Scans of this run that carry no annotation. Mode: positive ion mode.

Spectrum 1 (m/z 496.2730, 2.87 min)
#,m/e,RA %
1,70.0315,58
2,86.0655,52
3,110.0435,88
4,120.0545,97
5,129.0769,61
6,136.0512,40
7,155.0595,32
8,169.1126,29
9,183.1297,100
10,197.1087,25
11,211.1263,28
12,229.1376,23
13,266.0999,47
14,351.1937,36

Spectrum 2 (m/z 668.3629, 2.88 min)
#,m/e,RA %
1,70.0318,7
2,167.0602,9
3,184.0883,13
4,195.0578,7
5,201.1051,11
6,212.0856,54
7,213.0884,6
8,229.1387,100
9,230.1420,13
10,309.1361,8
11,326.1617,6
12,343.1884,8
13,440.2449,32
14,441.2476,8

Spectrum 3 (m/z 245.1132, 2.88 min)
#,m/e,RA %
1,70.0321,17
2,86.0658,11
3,98.0309,20
4,103.0254,12
5,111.9987,4
6,120.0546,81
7,121.0579,6
8,137.0461,5
9,153.0433,15
10,154.0509,100
11,155.0531,6
12,172.0913,17
13,217.1166,4
14,245.1129,5

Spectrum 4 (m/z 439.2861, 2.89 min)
#,m/e,RA %
1,70.0318,21
2,86.0657,13
3,98.0310,8
4,110.0435,4
5,120.0546,9
6,126.0294,9
7,129.0770,6
8,183.1292,37
9,184.1325,5
10,211.1268,22
11,229.1385,100
12,230.1416,15
13,326.1972,51
14,327.1996,12

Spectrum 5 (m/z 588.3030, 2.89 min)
#,m/e,RA %
1,70.0320,24
2,86.0655,16
3,120.0544,23
4,129.0772,15
5,199.0893,48
6,217.1164,41
7,227.0865,69
8,229.1020,34
9,245.1119,22
10,247.1147,15
11,263.1255,47
12,344.1723,100
13,345.1756,21
14,360.1829,44

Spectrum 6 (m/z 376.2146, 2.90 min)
#,m/e,RA %
1,70.0316,42
2,84.0496,7
3,86.0656,23
4,103.0256,8
5,110.0443,7
6,120.0542,100
7,121.0578,9
8,129.0770,12
9,159.0694,8
10,183.1291,23
11,188.0506,21
12,217.1164,17
13,229.1383,87
14,230.1412,11

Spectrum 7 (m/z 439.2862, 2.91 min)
#,m/e,RA %
1,70.0318,31
2,86.0656,17
3,98.0310,6
4,116.0438,15
5,120.0548,6
6,126.0292,7
7,183.1295,100
8,184.1324,15
9,211.1266,70
10,212.1295,10
11,229.1385,85
12,230.1416,13
13,324.2178,6
14,326.1974,24

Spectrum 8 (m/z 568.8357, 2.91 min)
#,m/e,RA %
1,70.0319,9
2,129.0769,11
3,133.0359,7
4,156.0545,14
5,213.0698,15
6,226.1027,22
7,229.1387,11
8,230.0975,100
9,231.1002,13
10,326.1973,17
11,339.1932,15
12,468.2415,25
13,469.2446,7
14,566.2706,7

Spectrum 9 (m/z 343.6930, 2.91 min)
#,m/e,RA %
1,70.0318,56
2,112.0596,29
3,120.0543,14
4,127.0612,14
5,155.0593,22
6,157.0860,18
7,169.0875,60
8,186.1158,26
9,197.0850,39
10,214.1127,100
11,215.1154,13
12,217.1168,16
13,229.1388,44
14,311.1718,20

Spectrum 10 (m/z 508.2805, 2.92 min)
#,m/e,RA %
1,70.0319,30
2,120.0546,31
3,136.0514,94
4,155.0592,44
5,183.1297,42
6,217.1165,75
7,229.1387,63
8,233.1127,35
9,244.1507,100
10,245.1137,28
11,252.1202,29
12,261.1096,31
13,337.2142,81
14,365.2101,52

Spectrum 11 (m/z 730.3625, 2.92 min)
#,m/e,RA %
1,70.0319,10
2,129.0769,11
3,147.0897,12
4,217.1166,28
5,218.1203,4
6,226.1388,17
7,244.1506,100
8,245.1137,7
9,245.1534,14
10,340.1234,20
11,391.2276,5
12,459.2018,5
13,488.2842,13
14,730.3617,77

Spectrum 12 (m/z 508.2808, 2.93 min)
#,m/e,RA %
1,70.0318,33
2,120.0545,32
3,136.0513,100
4,155.0592,46
5,183.1297,44
6,217.1166,73
7,229.1386,75
8,233.1128,34
9,244.1506,93
10,245.1137,26
11,252.1203,30
12,261.1094,31
13,337.2142,78
14,365.2103,48

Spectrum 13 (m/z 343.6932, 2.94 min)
#,m/e,RA %
1,70.0319,60
2,112.0594,32
3,120.0543,16
4,127.0608,18
5,155.0589,22
6,157.0863,17
7,169.0871,56
8,186.1153,27
9,197.0847,39
10,214.1123,100
11,215.1156,13
12,217.1169,19
13,229.1385,45
14,311.1718,20

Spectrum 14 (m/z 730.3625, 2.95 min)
#,m/e,RA %
1,70.0320,15
2,86.0659,11
3,120.0544,12
4,129.0768,22
5,147.0898,14
6,183.1294,12
7,217.1165,32
8,226.1385,19
9,244.1505,100
10,245.1139,10
11,245.1534,13
12,340.1231,20
13,488.2822,13
14,730.3636,75

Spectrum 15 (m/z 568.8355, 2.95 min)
#,m/e,RA %
1,70.0319,12
2,86.0654,9
3,120.0546,8
4,129.0772,15
5,183.1292,9
6,226.1024,26
7,229.1382,15
8,230.0975,37
9,231.0813,100
10,232.0843,11
11,326.1971,16
12,339.1927,19
13,468.2411,29
14,469.2439,9

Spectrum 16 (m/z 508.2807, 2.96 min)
#,m/e,RA %
1,70.0319,37
2,120.0542,57
3,129.0769,32
4,136.0510,95
5,155.0592,52
6,183.1294,49
7,217.1165,72
8,229.1384,67
9,233.1129,32
10,244.1505,100
11,261.1093,29
12,326.1974,34
13,337.2140,79
14,365.2097,47

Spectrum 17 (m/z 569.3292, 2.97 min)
#,m/e,RA %
1,70.0317,18
2,129.0770,15
3,136.0512,17
4,217.1165,23
5,226.1023,29
6,229.1382,18
7,230.0973,18
8,231.0818,100
9,244.1504,17
10,265.1046,25
11,326.1977,17
12,337.2138,18
13,339.1936,17
14,468.2413,27

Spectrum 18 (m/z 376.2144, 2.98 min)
#,m/e,RA %
1,70.0317,30
2,84.0496,11
3,86.0655,13
4,110.0440,15
5,120.0545,100
6,129.0769,16
7,132.0563,13
8,136.0513,15
9,159.0693,13
10,169.1125,10
11,170.0392,13
12,183.1289,9
13,229.1387,68
14,230.1409,11

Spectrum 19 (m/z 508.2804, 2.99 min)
#,m/e,RA %
1,70.0318,48
2,86.0659,38
3,120.0545,62
4,129.0775,36
5,136.0516,59
6,155.0594,28
7,183.1295,100
8,211.1266,71
9,217.1164,40
10,229.1388,72
11,244.1508,53
12,282.1680,28
13,326.1971,77
14,337.2141,34

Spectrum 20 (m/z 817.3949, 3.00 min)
#,m/e,RA %
1,129.0772,32
2,244.1144,24
3,339.1920,20
4,468.2407,20
5,482.1831,19
6,581.3297,21
7,629.2417,75
8,630.2451,20
9,680.3995,21
10,727.2213,100
11,728.2234,28
12,808.4951,21
13,814.4485,24
14,815.4493,25

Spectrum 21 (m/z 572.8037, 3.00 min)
#,m/e,RA %
1,70.0319,19
2,129.0774,18
3,136.0509,18
4,183.1296,27
5,211.1264,22
6,215.1213,37
7,217.1171,22
8,229.1387,100
9,231.0816,22
10,243.1190,30
11,263.1251,20
12,265.1046,20
13,360.1833,42
14,457.2452,18

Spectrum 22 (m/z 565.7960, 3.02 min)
#,m/e,RA %
1,70.0320,28
2,120.0544,28
3,136.0510,30
4,183.1295,100
5,211.1270,95
6,215.1221,35
7,217.1167,42
8,229.1388,54
9,243.1192,40
10,244.1508,27
11,251.0882,55
12,326.1978,72
13,337.2132,31
14,340.1774,27

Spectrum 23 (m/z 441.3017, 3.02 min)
#,m/e,RA %
1,70.0318,42
2,86.0653,40
3,110.0433,23
4,120.0545,100
5,129.0768,25
6,136.0510,45
7,169.1121,33
8,183.1294,89
9,197.1099,28
10,211.1268,44
11,229.1385,61
12,245.1701,15
13,326.1967,24
14,342.2297,15

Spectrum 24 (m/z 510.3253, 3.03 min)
#,m/e,RA %
1,70.0318,42
2,86.0654,34
3,110.0438,27
4,116.0436,35
5,120.0544,53
6,129.0767,41
7,136.0511,37
8,155.0589,25
9,157.1108,24
10,183.1297,100
11,211.1266,47
12,229.1386,65
13,244.1496,21
14,326.1966,35

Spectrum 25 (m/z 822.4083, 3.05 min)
#,m/e,RA %
1,120.0544,14
2,166.0646,22
3,169.1124,43
4,197.1102,48
5,229.1389,17
6,244.1146,15
7,263.1253,65
8,326.1611,100
9,327.1640,18
10,332.1514,18
11,397.2008,20
12,532.2736,14
13,560.2694,34
14,588.3026,36

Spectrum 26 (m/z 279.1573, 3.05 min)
#,m/e,RA %
1,84.0506,2
2,91.0240,4
3,103.0255,15
4,110.0438,3
5,120.0544,100
6,121.0570,10
7,130.0415,2
8,131.0241,2
9,136.0265,4
10,175.0654,3
11,185.0506,2
12,186.0718,2
13,203.0979,2
14,231.0980,8

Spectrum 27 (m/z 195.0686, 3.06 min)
#,m/e,RA %
1,70.0320,2
2,83.0300,6
3,98.0304,3
4,109.0118,3
5,110.0439,25
6,123.0174,11
7,138.0418,100
8,139.0450,4
9,154.0506,3
10,195.0687,31

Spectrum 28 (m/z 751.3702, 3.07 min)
#,m/e,RA %
1,70.0315,20
2,120.0549,20
3,136.0513,34
4,166.0647,32
5,169.1126,38
6,197.1100,45
7,233.1128,49
8,261.1096,66
9,263.1255,100
10,326.1612,66
11,360.1835,33
12,489.2307,98
13,490.2346,29
14,751.3690,65

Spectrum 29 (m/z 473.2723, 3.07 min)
#,m/e,RA %
1,70.0318,34
2,86.0657,21
3,110.0438,10
4,120.0543,31
5,129.0769,16
6,155.0592,9
7,169.1122,12
8,183.1294,22
9,201.1044,11
10,211.1258,10
11,217.1162,34
12,229.1384,100
13,230.1411,16
14,263.1255,10

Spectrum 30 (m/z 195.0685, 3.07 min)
#,m/e,RA %
1,69.0111,2
2,70.0332,2
3,83.0291,6
4,98.0308,2
5,109.0122,4
6,110.0436,23
7,123.0170,12
8,138.0420,100
9,139.0460,3
10,154.0498,3
11,195.0688,25

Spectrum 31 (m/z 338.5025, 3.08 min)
#,m/e,RA %
1,70.0312,23
2,84.0492,17
3,86.0652,14
4,110.0438,100
5,120.0540,33
6,129.0771,33
7,130.0612,13
8,141.0779,10
9,147.0892,25
10,169.0768,10
11,211.0901,11
12,217.1165,14
13,244.1497,46
14,266.1478,14

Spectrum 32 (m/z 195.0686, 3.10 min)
#,m/e,RA %
1,70.0307,2
2,83.0292,9
3,98.0303,2
4,105.0175,2
5,109.0115,3
6,110.0438,26
7,111.0276,2
8,123.0163,14
9,124.0845,2
10,138.0419,100
11,139.0456,3
12,154.0493,5
13,195.0684,32

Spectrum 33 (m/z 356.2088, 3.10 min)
#,m/e,RA %
1,84.0134,27
2,84.0499,14
3,86.0655,100
4,110.0436,19
5,120.0551,20
6,129.0411,12
7,129.0769,19
8,132.0768,20
9,141.0404,9
10,155.0590,6
11,156.0558,7
12,195.1309,9
13,197.1093,61
14,198.1135,9

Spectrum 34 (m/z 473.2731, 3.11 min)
#,m/e,RA %
1,70.0319,60
2,86.0656,58
3,110.0437,34
4,120.0544,100
5,129.0768,55
6,159.0698,24
7,169.1117,33
8,183.1293,65
9,197.1095,35
10,201.1047,39
11,211.1272,32
12,217.1163,44
13,229.1384,77
14,263.1252,23

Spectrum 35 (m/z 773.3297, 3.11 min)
#,m/e,RA %
1,70.0317,19
2,120.0542,25
3,129.0771,23
4,155.0596,22
5,183.1296,20
6,207.1059,43
7,229.1390,70
8,235.1033,57
9,244.1144,19
10,418.1675,22
11,465.2200,52
12,493.2156,66
13,515.2213,37
14,773.3276,100

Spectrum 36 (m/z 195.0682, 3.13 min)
#,m/e,RA %
1,70.0319,3
2,83.0287,7
3,109.0116,4
4,110.0437,26
5,111.0279,2
6,123.0168,14
7,138.0416,100
8,139.0457,4
9,154.0501,3
10,195.0685,25

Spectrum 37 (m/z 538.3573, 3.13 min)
#,m/e,RA %
1,70.0318,17
2,86.0657,11
3,120.0543,16
4,129.0768,7
5,136.0509,7
6,169.1120,12
7,183.1294,41
8,197.1098,12
9,211.1265,60
10,212.1294,9
11,215.1216,13
12,229.1387,100
13,230.1420,15
14,310.2008,10

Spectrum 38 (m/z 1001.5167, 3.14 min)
#,m/e,RA %
1,155.0605,7
2,183.1298,8
3,229.1386,26
4,230.0977,13
5,337.2142,21
6,365.2112,27
7,427.2491,9
8,530.2956,13
9,594.3240,43
10,595.3221,14
11,741.3911,8
12,772.4064,17
13,998.5356,7
14,1001.5156,100

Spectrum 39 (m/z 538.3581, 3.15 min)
#,m/e,RA %
1,70.0314,22
2,86.0656,13
3,120.0542,25
4,129.0771,13
5,136.0508,12
6,169.1124,17
7,183.1292,47
8,197.1093,15
9,211.1266,64
10,212.1296,9
11,215.1220,21
12,229.1382,100
13,230.1427,14
14,310.2027,7

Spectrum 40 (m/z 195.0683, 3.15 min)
#,m/e,RA %
1,70.0327,2
2,83.0291,6
3,109.0116,5
4,110.0438,26
5,123.0166,16
6,138.0418,100
7,139.0446,3
8,154.0520,2
9,195.0679,27

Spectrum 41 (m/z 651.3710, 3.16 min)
#,m/e,RA %
1,70.0319,16
2,86.0656,17
3,120.0539,23
4,129.0767,22
5,183.1293,42
6,211.1266,48
7,229.1380,13
8,263.1244,15
9,280.1898,25
10,308.1850,19
11,322.1655,27
12,330.1913,36
13,427.2494,100
14,428.2515,25

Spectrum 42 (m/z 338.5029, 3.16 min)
#,m/e,RA %
1,70.0318,29
2,84.0498,17
3,86.0653,12
4,110.0436,100
5,120.0546,63
6,129.0769,31
7,130.0605,25
8,147.0897,26
9,177.0815,11
10,183.1285,16
11,211.1268,8
12,217.1157,11
13,244.1502,50
14,266.1465,15

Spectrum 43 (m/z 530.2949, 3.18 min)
#,m/e,RA %
1,70.0318,21
2,86.0657,14
3,110.0438,21
4,116.0442,9
5,120.0544,32
6,127.0609,36
7,129.0769,18
8,136.0515,10
9,155.0589,51
10,156.0565,11
11,183.1288,15
12,217.1165,10
13,229.1386,100
14,230.1421,14

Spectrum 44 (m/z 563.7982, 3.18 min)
#,m/e,RA %
1,70.0318,39
2,86.0655,40
3,120.0543,56
4,129.0766,42
5,136.0515,41
6,155.0591,49
7,183.1292,53
8,217.1165,100
9,244.1512,77
10,245.1137,32
11,252.1197,30
12,337.2144,61
13,365.2104,50
14,372.1484,28

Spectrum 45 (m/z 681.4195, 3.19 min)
#,m/e,RA %
1,70.0319,18
2,86.0656,17
3,120.0546,20
4,129.0772,13
5,136.0516,10
6,183.1293,80
7,211.1270,100
8,212.1305,11
9,229.1388,22
10,261.1313,21
11,324.2188,14
12,358.1888,98
13,359.1926,18
14,681.4206,36

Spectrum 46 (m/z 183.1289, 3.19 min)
#,m/e,RA %
1,72.0479,100
2,91.0239,7
3,98.9467,10
4,109.0488,9
5,111.0278,5
6,116.0283,4
7,123.0288,16
8,137.0464,31
9,138.0535,10
10,139.0626,5
11,151.0639,16
12,152.0687,15
13,153.0774,5
14,156.0462,6

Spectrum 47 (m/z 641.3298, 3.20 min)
#,m/e,RA %
1,70.0317,15
2,120.0544,47
3,181.0771,9
4,183.1296,100
5,184.1324,12
6,211.1269,27
7,217.1164,16
8,245.1132,16
9,286.1638,51
10,330.2073,25
11,425.2120,12
12,433.2384,10
13,453.2091,9
14,538.2993,14

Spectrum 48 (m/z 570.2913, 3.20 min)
#,m/e,RA %
1,70.0318,21
2,120.0544,16
3,169.1124,27
4,197.1098,20
5,217.1167,23
6,245.1130,17
7,263.1253,100
8,264.1286,18
9,279.1578,13
10,360.1831,85
11,361.1860,24
12,376.2151,20
13,473.2716,57
14,474.2744,14

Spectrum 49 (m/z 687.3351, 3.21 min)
#,m/e,RA %
1,86.0655,14
2,120.0542,16
3,129.0772,11
4,183.1290,14
5,212.0855,13
6,217.0656,15
7,229.1386,100
8,230.1409,15
9,245.1125,10
10,263.1256,11
11,360.1829,26
12,440.2447,16
13,534.2173,13
14,685.3686,72

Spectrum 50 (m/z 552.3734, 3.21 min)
#,m/e,RA %
1,70.0318,20
2,86.0654,21
3,120.0544,14
4,126.0287,12
5,183.1296,74
6,195.0943,11
7,211.1265,65
8,229.1389,17
9,245.1712,12
10,308.1865,17
11,326.1971,17
12,342.2292,34
13,439.2861,100
14,440.2900,34

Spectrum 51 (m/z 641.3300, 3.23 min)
#,m/e,RA %
1,70.0320,18
2,86.0657,9
3,120.0546,48
4,181.0771,10
5,183.1294,100
6,184.1329,11
7,189.1037,9
8,211.1271,24
9,217.1169,13
10,245.1142,13
11,286.1637,42
12,330.2074,23
13,425.2128,12
14,538.2996,11

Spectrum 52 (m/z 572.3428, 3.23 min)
#,m/e,RA %
1,70.0317,23
2,120.0544,17
3,169.1123,32
4,197.1097,25
5,217.1164,24
6,245.1133,21
7,263.1250,100
8,264.1280,17
9,279.1569,15
10,360.1829,79
11,361.1863,19
12,376.2154,27
13,473.2714,70
14,474.2742,24

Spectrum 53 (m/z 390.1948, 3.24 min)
#,m/e,RA %
1,84.0138,8
2,86.0656,20
3,103.0257,4
4,110.0437,9
5,120.0543,100
6,121.0578,11
7,129.0765,5
8,132.0771,6
9,136.0507,3
10,166.0651,8
11,186.0710,10
12,197.1100,6
13,231.0968,20
14,232.1016,4

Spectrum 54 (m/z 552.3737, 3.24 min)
#,m/e,RA %
1,70.0317,25
2,86.0656,28
3,120.0542,19
4,126.0290,13
5,129.0770,14
6,183.1294,89
7,211.1266,74
8,229.1383,36
9,245.1709,13
10,308.1860,16
11,326.1974,28
12,342.2298,39
13,439.2861,100
14,440.2887,30

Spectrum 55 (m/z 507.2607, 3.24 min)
#,m/e,RA %
1,70.0314,43
2,86.0656,52
3,110.0438,33
4,116.0441,57
5,120.0542,100
6,129.0766,72
7,136.0510,38
8,169.1118,28
9,201.1047,39
10,217.1159,60
11,226.1389,41
12,245.1123,33
13,263.1249,93
14,505.2985,76

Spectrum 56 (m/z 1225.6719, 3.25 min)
#,m/e,RA %
1,217.1167,6
2,244.1514,6
3,337.2148,14
4,338.2177,3
5,365.2104,20
6,366.2138,4
7,399.1964,3
8,454.2981,4
9,471.2213,4
10,608.3772,26
11,609.3774,8
12,618.2938,3
13,852.5049,4
14,1225.6696,100

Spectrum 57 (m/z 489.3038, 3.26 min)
#,m/e,RA %
1,70.0319,23
2,86.0655,21
3,120.0543,58
4,183.1293,100
5,184.1326,13
6,211.1261,45
7,212.1296,8
8,217.1162,48
9,218.1197,7
10,245.1130,41
11,245.1703,16
12,246.1165,8
13,342.2290,22
14,343.2325,8

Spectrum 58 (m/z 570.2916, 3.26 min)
#,m/e,RA %
1,70.0319,28
2,120.0541,22
3,169.1122,26
4,197.1093,21
5,217.1167,22
6,229.1387,15
7,245.1135,18
8,263.1252,100
9,264.1283,18
10,360.1831,78
11,361.1867,21
12,376.2150,21
13,473.2718,53
14,474.2733,14

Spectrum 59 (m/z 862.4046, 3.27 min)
#,m/e,RA %
1,70.0317,10
2,166.0651,10
3,169.1123,33
4,197.1096,19
5,263.1251,100
6,264.1286,14
7,326.1606,64
8,327.1638,12
9,372.1474,39
10,373.1504,9
11,443.2240,24
12,471.2187,26
13,588.3019,10
14,600.2653,14

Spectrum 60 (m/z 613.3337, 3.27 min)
#,m/e,RA %
1,70.0316,24
2,86.0656,27
3,120.0542,44
4,129.0766,80
5,136.0513,100
6,183.1292,43
7,217.1163,65
8,244.1502,50
9,245.1127,23
10,337.2134,49
11,339.1921,32
12,365.2106,34
13,486.2661,27
14,608.3760,68

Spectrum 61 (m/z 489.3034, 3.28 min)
#,m/e,RA %
1,70.0316,28
2,86.0655,22
3,120.0544,54
4,121.0580,6
5,183.1294,100
6,184.1329,14
7,211.1264,40
8,212.1307,6
9,217.1164,40
10,218.1192,8
11,245.1134,32
12,245.1708,14
13,246.1176,6
14,342.2287,19

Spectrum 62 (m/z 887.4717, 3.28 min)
#,m/e,RA %
1,155.0587,9
2,183.1294,11
3,211.1262,10
4,233.1124,9
5,252.1207,9
6,261.1096,13
7,337.2144,41
8,365.2102,55
9,366.2120,10
10,480.2779,60
11,481.2805,14
12,627.3506,11
13,772.4053,15
14,887.4709,100

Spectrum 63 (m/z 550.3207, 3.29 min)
#,m/e,RA %
1,70.0318,10
2,86.0653,7
3,120.0546,5
4,183.1295,32
5,211.1264,41
6,212.1298,5
7,229.1385,100
8,230.1416,11
9,306.2073,4
10,324.2175,9
11,326.1972,17
12,327.1999,4
13,342.2291,7
14,439.2856,7

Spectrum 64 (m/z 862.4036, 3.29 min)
#,m/e,RA %
1,120.0546,23
2,169.1121,39
3,183.1297,23
4,197.1094,25
5,211.1264,23
6,217.1155,19
7,229.1386,38
8,263.1258,100
9,264.1278,19
10,326.1610,72
11,326.1991,27
12,372.1480,37
13,443.2235,19
14,471.2199,25

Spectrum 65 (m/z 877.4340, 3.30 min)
#,m/e,RA %
1,70.0319,19
2,120.0545,18
3,129.0772,19
4,183.1284,21
5,211.1267,23
6,217.1168,45
7,229.1385,34
8,244.1141,40
9,244.1508,90
10,245.1134,23
11,326.1947,16
12,427.2494,17
13,488.2822,28
14,877.4313,100

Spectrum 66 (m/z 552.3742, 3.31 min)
#,m/e,RA %
1,70.0318,12
2,86.0655,7
3,126.0292,3
4,183.1293,41
5,184.1326,5
6,211.1266,48
7,212.1297,7
8,229.1385,100
9,230.1416,15
10,306.2063,4
11,324.2175,9
12,342.2293,5
13,439.2858,3
14,552.3734,7

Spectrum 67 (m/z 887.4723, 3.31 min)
#,m/e,RA %
1,120.0543,8
2,183.1295,12
3,211.1266,9
4,233.1131,8
5,252.1195,9
6,261.1091,10
7,337.2139,39
8,365.2104,55
9,366.2127,10
10,480.2779,63
11,481.2805,16
12,627.3493,12
13,772.4070,13
14,887.4710,100

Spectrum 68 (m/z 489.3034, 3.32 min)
#,m/e,RA %
1,70.0320,35
2,86.0656,41
3,110.0433,12
4,116.0443,29
5,120.0545,73
6,129.0770,18
7,183.1292,100
8,184.1318,13
9,211.1258,38
10,217.1165,44
11,229.1385,14
12,231.0979,17
13,245.1129,34
14,342.2284,17

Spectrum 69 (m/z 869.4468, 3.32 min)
#,m/e,RA %
1,199.0888,8
2,211.1250,7
3,217.1165,32
4,227.0860,27
5,229.1384,9
6,245.1128,8
7,326.1606,7
8,344.1723,100
9,345.1743,17
10,379.1890,14
11,498.2666,9
12,526.2626,8
13,588.3013,20
14,589.3049,7

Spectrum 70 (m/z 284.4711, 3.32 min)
#,m/e,RA %
1,70.0320,14
2,110.0437,100
3,156.0540,42
4,162.0797,7
5,166.0401,8
6,169.0758,9
7,185.0525,20
8,185.0834,8
9,207.1057,9
10,211.1013,48
11,217.0902,10
12,228.1290,16
13,235.1029,27
14,253.1143,9

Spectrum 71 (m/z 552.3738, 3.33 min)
#,m/e,RA %
1,70.0318,13
2,86.0656,7
3,126.0292,3
4,183.1295,45
5,184.1327,6
6,211.1266,48
7,212.1297,7
8,229.1385,100
9,230.1416,15
10,306.2064,4
11,324.2177,8
12,342.2294,4
13,439.2863,3
14,552.3732,6

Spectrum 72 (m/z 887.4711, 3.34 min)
#,m/e,RA %
1,120.0543,13
2,155.0589,14
3,183.1299,15
4,211.1263,15
5,229.1387,32
6,261.1091,13
7,337.2145,50
8,365.2106,58
9,383.2216,35
10,480.2779,66
11,481.2795,16
12,627.3501,21
13,772.4072,15
14,887.4698,100

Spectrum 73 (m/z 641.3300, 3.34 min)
#,m/e,RA %
1,70.0319,13
2,120.0545,5
3,129.0772,5
4,173.1071,7
5,183.1293,21
6,201.1052,8
7,211.1266,13
8,217.1159,8
9,229.1385,100
10,230.1423,13
11,266.1004,14
12,298.1639,13
13,385.1803,6
14,439.2851,7

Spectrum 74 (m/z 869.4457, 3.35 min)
#,m/e,RA %
1,120.0544,27
2,183.1288,44
3,211.1263,38
4,217.1168,49
5,227.0876,37
6,229.1385,90
7,244.1143,37
8,245.1143,19
9,344.1716,100
10,345.1750,19
11,360.1837,24
12,379.1885,21
13,552.3712,18
14,588.3013,26

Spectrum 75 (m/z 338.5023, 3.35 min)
#,m/e,RA %
1,70.0314,23
2,84.0497,19
3,86.0644,9
4,110.0434,100
5,111.0464,11
6,120.0543,27
7,129.0765,37
8,130.0603,17
9,147.0901,26
10,156.0547,10
11,217.1156,20
12,226.1385,17
13,244.1504,52
14,266.1484,13

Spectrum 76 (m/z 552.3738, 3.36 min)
#,m/e,RA %
1,70.0317,14
2,86.0656,8
3,126.0292,2
4,183.1295,47
5,184.1326,6
6,211.1266,51
7,212.1299,8
8,229.1386,100
9,230.1418,14
10,306.2066,4
11,324.2177,8
12,342.2292,4
13,439.2859,3
14,552.3739,6

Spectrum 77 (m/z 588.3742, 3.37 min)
#,m/e,RA %
1,70.0318,17
2,86.0657,21
3,120.0545,27
4,183.1293,100
5,211.1268,73
6,217.1167,67
7,231.1539,13
8,245.1133,82
9,246.1167,15
10,324.2176,16
11,342.2290,32
12,358.2039,35
13,471.2908,12
14,588.3730,12

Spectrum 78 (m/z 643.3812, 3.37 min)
#,m/e,RA %
1,120.0543,10
2,127.0610,27
3,155.0591,56
4,183.1293,100
5,184.1326,11
6,211.1265,72
7,217.1167,14
8,229.1385,15
9,245.1707,16
10,284.1270,22
11,302.1384,13
12,342.2291,86
13,343.2328,20
14,399.1958,14

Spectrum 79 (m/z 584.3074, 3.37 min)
#,m/e,RA %
1,70.0317,20
2,86.0657,23
3,120.0543,36
4,183.1293,99
5,211.1264,78
6,217.1165,80
7,229.1385,29
8,231.1540,15
9,245.1132,100
10,324.2180,16
11,342.2295,31
12,358.2036,39
13,441.3020,12
14,471.2919,16

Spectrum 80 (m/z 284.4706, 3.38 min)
#,m/e,RA %
1,70.0310,10
2,110.0433,100
3,111.0463,7
4,156.0542,37
5,162.0810,8
6,166.0399,9
7,169.0773,8
8,185.0827,10
9,207.1055,12
10,211.1010,41
11,217.0899,8
12,228.1282,13
13,235.1035,25
14,253.1127,7

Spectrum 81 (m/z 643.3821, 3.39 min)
#,m/e,RA %
1,70.0318,11
2,120.0545,11
3,127.0612,29
4,155.0592,56
5,183.1295,100
6,184.1329,12
7,211.1266,65
8,217.1165,12
9,245.1710,17
10,284.1270,23
11,302.1384,13
12,342.2294,75
13,343.2321,16
14,399.1964,12

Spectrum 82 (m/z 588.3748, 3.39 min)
#,m/e,RA %
1,70.0318,19
2,86.0655,25
3,120.0546,36
4,183.1293,84
5,199.1624,14
6,211.1265,77
7,217.1165,74
8,231.1543,16
9,245.1136,100
10,246.1169,18
11,324.2180,17
12,358.2036,43
13,471.2925,15
14,588.3746,15

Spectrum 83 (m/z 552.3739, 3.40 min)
#,m/e,RA %
1,70.0322,12
2,86.0653,12
3,110.0438,7
4,120.0542,9
5,129.0771,6
6,136.0509,7
7,183.1295,39
8,184.1326,7
9,211.1264,42
10,212.1298,7
11,229.1385,100
12,230.1416,16
13,324.2185,9
14,552.3745,5

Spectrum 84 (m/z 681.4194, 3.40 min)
#,m/e,RA %
1,70.0321,12
2,86.0661,9
3,120.0544,10
4,129.0764,10
5,136.0514,8
6,183.1290,30
7,211.1265,24
8,215.1220,14
9,229.1385,100
10,230.1408,14
11,243.1191,23
12,244.1178,8
13,340.1768,16
14,439.2867,13

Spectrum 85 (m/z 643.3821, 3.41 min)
#,m/e,RA %
1,70.0318,14
2,120.0545,13
3,127.0613,33
4,155.0590,59
5,183.1294,100
6,184.1324,12
7,211.1266,65
8,217.1167,13
9,245.1714,14
10,284.1267,21
11,302.1389,13
12,342.2293,67
13,343.2328,15
14,399.1957,12

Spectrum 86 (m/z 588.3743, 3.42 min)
#,m/e,RA %
1,70.0315,26
2,86.0656,39
3,120.0545,42
4,183.1296,89
5,211.1268,100
6,212.1291,15
7,217.1163,68
8,229.1388,26
9,245.1134,86
10,246.1160,15
11,263.1253,87
12,324.2175,19
13,358.2026,36
14,588.3718,14

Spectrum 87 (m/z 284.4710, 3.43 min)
#,m/e,RA %
1,70.0320,12
2,110.0436,100
3,112.0603,7
4,156.0547,45
5,162.0804,9
6,166.0399,9
7,169.0799,8
8,185.0838,10
9,207.1060,11
10,211.1009,46
11,217.0935,7
12,228.1294,17
13,235.1034,32
14,253.1158,7

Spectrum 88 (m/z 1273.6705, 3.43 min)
#,m/e,RA %
1,183.1283,5
2,217.1157,8
3,229.1391,4
4,244.1513,7
5,337.2127,18
6,365.2094,21
7,366.2144,4
8,399.1955,5
9,454.2991,4
10,519.2212,4
11,608.3760,31
12,609.3768,10
13,852.5032,6
14,1273.6713,100

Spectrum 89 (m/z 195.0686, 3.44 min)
#,m/e,RA %
1,83.0294,10
2,98.0308,2
3,109.0120,4
4,110.0438,28
5,123.0168,17
6,137.0467,4
7,138.0419,100
8,139.0446,5
9,154.0504,3
10,195.0685,25

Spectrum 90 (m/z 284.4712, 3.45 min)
#,m/e,RA %
1,70.0316,14
2,110.0438,100
3,111.0452,9
4,112.0589,9
5,156.0542,48
6,162.0809,10
7,169.0769,10
8,207.1059,11
9,211.1018,53
10,212.1050,10
11,217.0911,9
12,228.1292,17
13,235.1036,32
14,253.1131,9

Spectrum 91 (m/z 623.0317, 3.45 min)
#,m/e,RA %
1,289.9311,7
2,331.9441,12
3,351.9512,8
4,393.9644,23
5,413.9716,16
6,415.9668,13
7,455.9828,20
8,457.9787,7
9,475.9897,22
10,477.9859,45
11,540.0042,100
12,541.0068,9
13,558.0158,34
14,623.0323,92

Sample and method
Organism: Paenibacillus
Instrument: impact HD
Sample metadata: medium: Nutrient Broth; material: bacterial culture extract; treatment: coffee extract; time: 48 h
Dataset: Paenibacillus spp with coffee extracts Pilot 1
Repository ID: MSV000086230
